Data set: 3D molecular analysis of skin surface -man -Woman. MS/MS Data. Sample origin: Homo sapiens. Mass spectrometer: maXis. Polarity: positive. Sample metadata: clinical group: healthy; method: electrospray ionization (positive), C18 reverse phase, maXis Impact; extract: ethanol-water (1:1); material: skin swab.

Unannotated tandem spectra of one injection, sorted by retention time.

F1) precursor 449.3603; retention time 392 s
  135.004[851]
  146.835[111]
  213.250[240]
  223.150[925]
  237.112[814]
  245.124[795]
  276.991[888]
  283.735[92]
  327.185[647]
  346.305[500]
  349.274[629]
  364.283[703]
  369.131[315]
  369.307[629]
  385.150[666]
  391.211[629]
  408.212[222]
  411.185[240]
  411.290[999]
  413.262[888]
  435.364[481]
  436.814[315]
  438.225[185]
  442.732[795]
  446.265[703]
  447.190[684]
  447.279[703]
  447.354[426]

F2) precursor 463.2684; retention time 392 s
  135.000[719]
  199.861[759]
  239.234[959]
  265.072[420]
  283.286[380]
  332.981[739]
  334.199[699]
  337.203[599]
  361.296[659]
  368.947[779]
  385.290[919]
  392.200[639]
  400.751[999]
  403.297[779]
  403.905[639]
  407.207[639]
  420.147[460]
  422.145[619]
  425.180[799]
  427.341[679]
  434.928[360]
  436.232[859]
  439.222[739]
  449.234[679]
  460.280[719]
  460.349[879]
  460.772[959]
  461.310[959]

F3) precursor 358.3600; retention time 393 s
  93.950[884]
  122.964[393]
  126.157[164]
  150.824[819]
  177.061[344]
  211.056[541]
  217.080[524]
  277.319[557]
  293.254[508]
  298.243[868]
  301.134[524]
  319.659[999]
  325.330[573]
  327.322[409]
  356.237[737]

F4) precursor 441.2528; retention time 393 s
  119.848[594]
  121.066[500]
  250.982[446]
  263.242[405]
  279.224[392]
  283.265[770]
  284.265[405]
  319.132[729]
  321.016[567]
  337.960[432]
  340.321[972]
  340.361[500]
  341.220[554]
  348.185[594]
  354.028[378]
  365.146[418]
  369.180[500]
  371.165[986]
  373.160[540]
  397.217[526]
  419.214[472]
  421.233[513]
  435.177[418]
  439.261[999]
  439.747[756]

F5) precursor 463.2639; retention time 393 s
  128.953[654]
  145.104[909]
  168.100[745]
  175.036[854]
  187.155[854]
  218.952[854]
  220.087[472]
  228.179[854]
  301.137[581]
  305.724[363]
  308.189[599]
  325.273[727]
  327.221[509]
  331.088[854]
  336.170[727]
  338.919[581]
  356.354[890]
  365.146[599]
  373.245[636]
  385.177[545]
  392.164[727]
  401.162[527]
  436.885[363]
  440.148[618]
  441.941[999]
  443.352[527]
  444.412[491]
  444.870[509]
  452.276[763]
  460.259[618]
  461.276[509]

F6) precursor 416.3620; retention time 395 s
  165.087[245]
  260.312[306]
  283.266[387]
  284.263[887]
  297.274[999]
  298.283[357]
  304.973[306]
  312.114[337]
  325.984[357]
  346.905[265]
  347.028[439]
  351.211[510]
  360.038[224]
  410.789[377]
  414.261[377]
  414.290[245]

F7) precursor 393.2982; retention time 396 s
  149.023[917]
  151.049[224]
  300.061[673]
  306.974[836]
  308.986[714]
  351.203[754]
  352.144[611]
  362.223[224]
  362.254[163]
  391.255[999]
  391.302[673]

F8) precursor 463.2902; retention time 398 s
  111.042[765]
  162.101[765]
  168.952[780]
  181.889[796]
  214.790[296]
  231.110[296]
  251.096[562]
  329.941[827]
  377.193[562]
  383.955[967]
  398.086[390]
  405.321[500]
  409.185[546]
  418.228[999]
  423.437[515]
  424.482[156]
  438.262[562]
  459.162[702]
  460.425[500]
  461.270[952]
  461.318[531]
  461.408[452]

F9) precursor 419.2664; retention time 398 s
  76.088[75]
  80.013[120]
  102.099[112]
  128.150[102]
  157.061[96]
  182.833[93]
  189.984[107]
  193.055[91]
  215.137[93]
  262.931[80]
  281.938[120]
  283.276[85]
  284.273[118]
  285.262[102]
  329.879[93]
  331.921[93]
  333.173[88]
  349.002[93]
  349.237[110]
  350.886[61]
  351.222[27]
  359.218[91]
  403.652[152]
  416.378[142]
  417.272[51]
  417.349[99]
  417.408[171]
  419.273[999]

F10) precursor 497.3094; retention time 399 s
  133.090[270]
  177.112[286]
  188.093[203]
  208.884[213]
  221.133[260]
  223.918[265]
  261.327[213]
  270.239[213]
  287.192[255]
  297.267[265]
  338.040[219]
  362.928[250]
  364.059[239]
  396.151[203]
  414.212[286]
  440.056[203]
  441.305[203]
  446.330[359]
  452.813[198]
  455.179[260]
  458.305[182]
  473.711[255]
  485.829[297]
  494.318[187]
  494.792[260]
  495.387[234]
  497.314[999]

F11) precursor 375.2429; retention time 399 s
  133.088[203]
  156.954[174]
  158.864[142]
  194.085[129]
  214.000[113]
  254.132[103]
  254.929[110]
  282.901[61]
  283.001[26]
  316.068[158]
  317.024[119]
  335.684[113]
  342.969[184]
  373.141[116]
  373.341[129]
  375.248[999]

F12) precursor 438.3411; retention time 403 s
  148.936[999]
  186.155[775]
  225.852[706]
  252.261[585]
  283.152[465]
  283.859[637]
  287.077[723]
  291.233[792]
  301.013[671]
  309.280[293]
  315.205[603]
  349.278[534]
  356.132[551]
  359.215[103]
  360.034[637]
  369.276[723]
  374.218[706]
  381.293[568]
  417.142[379]
  420.061[293]
  421.358[671]
  427.279[689]
  436.306[482]

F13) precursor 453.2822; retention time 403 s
  97.093[91]
  115.958[126]
  124.083[120]
  136.926[158]
  192.961[103]
  221.003[91]
  236.025[84]
  242.948[139]
  243.147[171]
  273.185[181]
  295.244[120]
  302.922[84]
  315.000[81]
  318.123[139]
  323.219[100]
  345.235[165]
  368.664[116]
  397.221[152]
  409.930[103]
  416.240[100]
  421.290[133]
  432.064[152]
  442.292[142]
  445.785[142]
  446.315[94]
  450.804[129]
  451.142[81]
  451.260[158]
  451.303[97]
  451.332[84]
  453.288[999]

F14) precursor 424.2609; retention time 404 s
  84.941[96]
  135.007[980]
  136.008[615]
  147.127[999]
  158.153[845]
  202.979[845]
  213.119[672]
  218.093[865]
  221.131[807]
  255.063[730]
  276.170[211]
  288.925[653]
  313.212[596]
  324.323[557]
  326.250[653]
  327.182[807]
  329.873[768]
  330.187[845]
  336.170[327]
  339.315[788]
  357.885[596]
  359.015[692]
  367.168[519]
  372.319[480]
  383.250[423]
  383.382[442]
  385.161[865]
  416.269[634]
  421.286[845]

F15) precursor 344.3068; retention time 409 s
  106.037[782]
  106.088[666]
  203.160[710]
  244.993[608]
  245.224[434]
  283.256[999]
  307.250[434]
  323.230[608]
  324.272[362]
  326.300[478]
  341.353[550]
  342.199[492]

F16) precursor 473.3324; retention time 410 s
  98.016[856]
  130.086[840]
  177.114[793]
  194.956[666]
  195.988[730]
  216.963[507]
  225.167[507]
  243.153[793]
  254.141[761]
  271.982[523]
  302.998[824]
  306.281[492]
  308.898[634]
  313.378[714]
  319.093[840]
  342.228[571]
  345.087[507]
  359.969[539]
  373.214[808]
  373.725[967]
  377.200[840]
  378.182[571]
  379.298[618]
  386.185[507]
  412.982[714]
  427.316[571]
  429.334[730]
  431.246[602]
  432.250[555]
  453.338[571]
  465.727[999]
  470.152[730]
  470.272[634]
  470.951[666]
  471.330[618]
  471.763[808]

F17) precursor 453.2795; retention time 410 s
  99.012[650]
  102.057[439]
  111.122[519]
  125.064[429]
  133.083[480]
  166.088[549]
  193.187[429]
  232.137[599]
  239.154[630]
  257.248[349]
  283.165[370]
  290.798[449]
  319.242[370]
  320.139[449]
  323.218[999]
  351.188[420]
  356.301[330]
  362.712[429]
  365.195[420]
  366.886[340]
  369.685[400]
  377.323[390]
  385.179[449]
  385.208[370]
  386.298[429]
  390.857[360]
  397.249[360]
  407.331[410]
  433.335[420]
  437.280[360]
  445.264[380]
  450.293[470]
  451.365[949]

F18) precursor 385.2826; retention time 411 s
  126.963[711]
  133.878[424]
  148.975[779]
  154.100[762]
  163.025[474]
  229.054[779]
  279.913[813]
  283.209[576]
  284.258[762]
  290.686[999]
  314.284[660]
  325.280[745]
  326.706[660]
  326.973[644]
  335.189[610]
  338.201[796]
  338.861[424]
  342.214[525]
  343.201[559]
  369.230[796]
  376.925[745]
  380.791[847]
  383.187[593]
  383.250[644]
  383.402[779]

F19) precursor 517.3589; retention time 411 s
  102.069[584]
  104.993[519]
  111.044[441]
  123.045[597]
  150.971[713]
  186.003[363]
  199.096[441]
  245.140[480]
  260.989[402]
  269.197[662]
  283.263[700]
  288.924[610]
  292.933[610]
  310.979[311]
  315.000[415]
  328.194[687]
  337.199[376]
  371.229[532]
  374.114[454]
  380.073[376]
  400.229[428]
  418.737[765]
  434.168[545]
  435.118[363]
  440.118[350]
  440.958[324]
  453.160[519]
  456.930[324]
  457.986[324]
  458.199[454]
  469.350[454]
  481.343[402]
  506.664[999]
  515.292[428]
  515.374[350]

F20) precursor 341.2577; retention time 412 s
  136.019[671]
  141.812[704]
  162.162[999]
  183.832[721]
  195.084[508]
  206.821[622]
  217.100[671]
  220.190[753]
  269.723[508]
  290.279[753]
  295.196[458]
  296.099[491]
  302.984[524]
  304.698[442]
  304.983[475]
  305.261[590]
  308.853[508]
  320.103[458]
  322.250[671]

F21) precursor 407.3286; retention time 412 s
  113.136[500]
  133.092[372]
  169.191[509]
  232.070[450]
  232.986[294]
  239.147[999]
  257.246[999]
  270.966[294]
  277.113[372]
  289.148[382]
  295.206[294]
  301.275[88]
  307.682[411]
  327.228[362]
  348.148[470]
  359.803[352]
  365.233[490]
  365.869[186]
  379.945[264]
  405.173[225]
  405.265[392]

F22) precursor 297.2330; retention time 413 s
  96.093[588]
  112.876[607]
  115.043[764]
  140.118[490]
  162.140[744]
  199.908[118]
  209.947[451]
  257.238[862]
  271.251[921]
  275.255[823]
  293.959[842]
  295.182[921]
  295.220[999]

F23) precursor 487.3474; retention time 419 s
  117.095[620]
  167.018[603]
  169.087[121]
  177.096[861]
  205.079[551]
  243.936[534]
  244.906[551]
  247.946[465]
  270.986[758]
  271.976[637]
  299.258[947]
  314.259[517]
  323.305[999]
  350.898[654]
  352.906[620]
  359.034[603]
  372.330[827]
  440.850[930]
  445.160[517]
  451.967[465]
  455.269[344]
  459.248[706]
  471.539[379]
  481.238[517]
  484.273[844]
  485.215[362]
  485.294[758]
  485.798[999]

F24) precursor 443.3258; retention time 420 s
  206.115[25]
  223.115[100]
  278.218[77]
  283.266[100]
  301.024[112]
  309.252[107]
  311.310[100]
  318.198[122]
  337.200[47]
  341.276[92]
  342.696[82]
  367.305[67]
  368.936[90]
  375.077[85]
  383.191[62]
  385.187[117]
  399.887[62]
  399.955[107]
  402.183[37]
  418.896[90]
  421.928[115]
  427.362[87]
  429.334[102]
  437.663[105]
  441.253[180]
  443.331[999]

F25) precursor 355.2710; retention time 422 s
  76.986[688]
  163.979[545]
  166.170[610]
  220.941[519]
  228.236[636]
  246.175[519]
  267.127[350]
  289.009[195]
  295.278[376]
  313.187[701]
  313.298[857]
  325.707[493]
  327.041[208]
  331.304[908]
  332.342[999]
  335.007[623]
  351.021[337]
  353.048[389]
  353.168[299]
  353.214[493]
  353.265[519]

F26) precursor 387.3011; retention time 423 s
  107.048[423]
  151.091[369]
  172.180[358]
  221.225[532]
  324.989[467]
  331.149[239]
  344.230[630]
  354.721[684]
  385.179[380]
  385.292[793]
  387.306[999]

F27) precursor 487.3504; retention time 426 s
  152.978[88]
  170.217[16]
  188.030[108]
  237.998[150]
  246.852[16]
  248.918[144]
  273.037[104]
  283.263[98]
  288.914[124]
  301.165[118]
  326.322[124]
  393.395[137]
  400.018[131]
  401.229[104]
  411.318[98]
  427.211[229]
  428.211[166]
  442.971[88]
  443.318[166]
  459.269[82]
  482.798[91]
  485.285[111]
  487.357[999]

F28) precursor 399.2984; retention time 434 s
  155.824[468]
  192.919[531]
  200.097[999]
  217.010[375]
  240.887[812]
  243.147[578]
  243.917[734]
  247.079[562]
  258.277[422]
  277.004[500]
  299.265[437]
  305.724[656]
  311.304[687]
  315.004[812]
  323.244[593]
  330.979[718]
  341.400[703]
  342.726[422]
  344.241[500]
  356.294[344]
  369.157[531]
  381.339[406]
  394.849[625]
  396.365[453]
  397.174[297]
  397.205[640]
  397.291[859]
  397.300[468]
  397.314[781]
  397.372[609]

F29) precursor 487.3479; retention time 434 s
  134.123[220]
  135.854[211]
  151.115[504]
  151.152[266]
  167.108[321]
  175.115[403]
  204.049[293]
  206.936[302]
  227.170[385]
  237.142[357]
  264.930[376]
  283.266[312]
  323.223[248]
  332.905[183]
  343.238[367]
  345.698[467]
  349.177[266]
  384.786[376]
  443.272[257]
  458.284[302]
  485.118[999]
  485.246[302]
  485.285[403]
  485.338[229]

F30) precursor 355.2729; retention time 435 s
  97.071[188]
  142.978[279]
  158.967[177]
  170.150[220]
  185.195[301]
  207.056[145]
  229.066[183]
  241.053[193]
  252.884[204]
  263.865[140]
  271.153[102]
  295.227[145]
  295.278[370]
  296.287[242]
  297.924[91]
  313.303[134]
  313.702[118]
  314.294[456]
  315.180[263]
  315.290[242]
  315.887[166]
  321.314[419]
  321.979[231]
  331.299[397]
  332.295[263]
  333.151[269]
  337.261[258]
  338.338[999]
  339.245[225]
  339.347[161]
  353.270[435]
  353.302[279]
  353.385[102]

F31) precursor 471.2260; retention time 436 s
  135.004[290]
  189.976[623]
  228.898[536]
  253.121[449]
  253.257[203]
  270.978[999]
  284.265[449]
  317.201[478]
  324.262[695]
  325.969[709]
  327.898[420]
  338.340[232]
  339.007[449]
  358.920[362]
  378.929[434]
  383.265[449]
  401.185[550]
  444.270[637]
  468.432[232]
  469.374[826]
  469.406[608]

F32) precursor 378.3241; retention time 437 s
  123.094[978]
  133.083[897]
  145.018[999]
  147.006[815]
  176.064[815]
  178.888[102]
  235.912[693]
  296.226[774]
  308.982[693]
  314.852[713]
  317.070[815]
  318.322[938]
  321.319[510]
  337.090[611]
  338.242[815]
  360.158[510]
  361.216[408]
  373.114[448]
  375.709[489]
  376.226[856]

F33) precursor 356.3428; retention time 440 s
  76.909[97]
  100.076[88]
  107.071[143]
  109.104[160]
  120.977[103]
  133.101[123]
  135.007[120]
  147.096[128]
  151.147[137]
  151.894[97]
  184.175[126]
  195.175[117]
  198.182[120]
  206.055[97]
  217.133[97]
  226.226[108]
  239.243[97]
  256.141[86]
  267.260[94]
  270.976[100]
  295.859[100]
  296.332[103]
  303.301[128]
  305.157[134]
  305.307[128]
  321.311[457]
  322.315[134]
  323.327[126]
  332.313[126]
  336.651[97]
  338.341[999]
  339.342[417]
  340.342[106]
  342.994[108]
  354.298[108]
  354.324[126]

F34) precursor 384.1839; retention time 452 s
  101.854[444]
  156.951[345]
  171.059[567]
  181.034[580]
  212.135[407]
  215.073[543]
  223.100[259]
  228.100[432]
  230.037[395]
  272.068[999]
  273.076[395]
  287.195[580]
  299.192[481]
  299.912[370]
  315.113[259]
  326.728[641]
  338.340[419]
  340.349[456]
  354.316[395]
  367.179[506]
  367.328[333]
  368.394[493]
  369.432[530]
  378.902[308]
  380.061[321]
  381.292[432]
  382.295[469]
  382.447[419]

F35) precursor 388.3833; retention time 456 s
  91.058[351]
  92.067[330]
  133.092[648]
  159.113[244]
  177.888[510]
  195.132[999]
  204.123[308]
  212.086[372]
  268.058[404]
  296.253[415]
  297.333[351]
  299.003[287]
  340.338[393]
  347.257[372]
  358.415[542]
  365.328[510]
  368.395[361]
  369.386[542]
  377.756[510]
  382.393[425]
  386.279[330]
  386.396[255]

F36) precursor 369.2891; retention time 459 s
  88.915[721]
  113.064[655]
  171.197[590]
  193.827[98]
  251.203[655]
  256.087[606]
  261.819[754]
  298.243[999]
  301.047[672]
  305.243[524]
  321.229[492]
  329.229[573]
  350.338[573]
  367.202[541]
  367.287[999]

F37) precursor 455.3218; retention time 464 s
  173.135[94]
  224.967[754]
  284.208[942]
  314.997[622]
  323.724[113]
  332.741[641]
  350.364[113]
  364.233[791]
  368.034[678]
  373.191[660]
  385.270[773]
  397.828[660]
  401.265[999]
  409.229[452]
  414.277[905]
  443.687[791]
  452.275[547]
  453.212[829]
  453.249[528]
  453.281[791]
  453.313[452]
  453.796[848]

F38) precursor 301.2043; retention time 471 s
  104.081[112]
  151.174[86]
  181.160[439]
  184.886[198]
  187.150[327]
  257.247[637]
  258.254[999]
  259.243[267]
  259.265[250]
  274.082[43]
  282.810[310]
  287.773[43]
  299.103[387]

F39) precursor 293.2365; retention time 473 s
  89.946[166]
  158.963[111]
  160.134[999]
  161.136[319]
  171.093[172]
  226.957[137]
  273.214[316]
  273.237[176]
  274.219[163]
  275.234[114]
  283.803[75]
  291.161[98]
  291.229[137]

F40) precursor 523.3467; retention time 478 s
  251.077[505]
  267.114[264]
  269.141[330]
  276.805[483]
  286.248[264]
  311.306[275]
  313.314[406]
  321.204[395]
  354.770[362]
  370.267[110]
  381.300[395]
  399.278[340]
  407.870[209]
  453.241[516]
  483.913[516]
  499.315[999]
  500.327[637]
  507.390[571]
  517.223[187]
  519.847[384]
  521.347[461]
  521.378[593]
